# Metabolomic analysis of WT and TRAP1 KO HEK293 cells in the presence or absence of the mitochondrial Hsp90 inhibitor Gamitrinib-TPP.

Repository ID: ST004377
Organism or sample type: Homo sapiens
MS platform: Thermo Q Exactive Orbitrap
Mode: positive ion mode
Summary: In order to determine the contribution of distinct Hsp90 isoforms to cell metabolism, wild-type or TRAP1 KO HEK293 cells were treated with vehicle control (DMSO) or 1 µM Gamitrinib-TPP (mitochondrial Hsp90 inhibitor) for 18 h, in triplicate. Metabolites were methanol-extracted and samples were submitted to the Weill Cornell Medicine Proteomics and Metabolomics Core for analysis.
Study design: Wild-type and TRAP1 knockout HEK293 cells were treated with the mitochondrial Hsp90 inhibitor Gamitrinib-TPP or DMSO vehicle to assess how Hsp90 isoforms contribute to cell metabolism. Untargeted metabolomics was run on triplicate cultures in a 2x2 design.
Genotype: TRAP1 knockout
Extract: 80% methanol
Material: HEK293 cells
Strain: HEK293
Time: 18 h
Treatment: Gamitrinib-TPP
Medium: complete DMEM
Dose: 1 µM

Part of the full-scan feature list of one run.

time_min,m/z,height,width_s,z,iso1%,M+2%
10.24,536.165,6.7e4,7,-,-,-
10.26,120.060,1.5e5,10,-,-,-
10.26,152.022,1.5e5,17,-,-,-
10.26,136.075,1.0e5,31,-,-,-
10.26,138.091,7.1e4,19,-,-,-
10.26,309.128,6.7e4,6,-,-,-
10.26,126.077,5.2e4,10,-,-,-
10.26,126.127,5.2e4,10,-,-,-
10.26,70.065,3.4e4,17,-,-,-
10.28,132.062,2.0e5,20,-,-,-
10.28,132.089,1.9e5,20,-,-,-
10.28,132.061,1.9e5,13,-,-,-
10.28,250.050,1.4e5,19,-,-,-
10.28,132.037,1.3e5,20,-,-,-
10.28,132.110,1.1e5,6,-,-,-
10.28,214.067,8.8e4,12,-,-,-
10.28,108.081,8.5e4,309,-,-,-
10.28,129.070,7.8e4,11,-,-,-
10.28,128.143,7.5e4,8,-,-,-
10.28,331.110,7.4e4,6,-,-,-
10.28,436.139,7.3e4,10,-,-,-
10.28,440.092,6.0e4,6,-,-,-
10.28,163.042,5.8e4,8,-,-,-
10.28,413.083,3.7e4,10,-,-,-
10.30,132.107,1.3e5,18,-,-,-
10.30,287.146,1.3e5,11,-,-,-
10.30,488.178,1.2e5,10,-,-,-
10.30,219.026,1.2e5,14,-,-,-
10.30,168.077,1.1e5,25,-,-,-
10.30,380.151,1.0e5,11,1,24,-
10.30,142.948,9.8e4,12,-,-,-
10.30,221.988,8.7e4,7,-,-,-
10.30,329.100,8.2e4,7,-,-,-
10.30,261.093,5.2e4,11,-,-,-
10.30,321.044,2.6e4,12,-,-,-
10.30,363.028,2.3e4,10,-,-,-
10.30,223.058,2.1e4,12,-,-,-
10.30,92.011,2.0e4,7,-,-,-
10.32,244.079,1.8e5,12,-,-,-
10.32,198.209,1.5e5,16,-,-,-
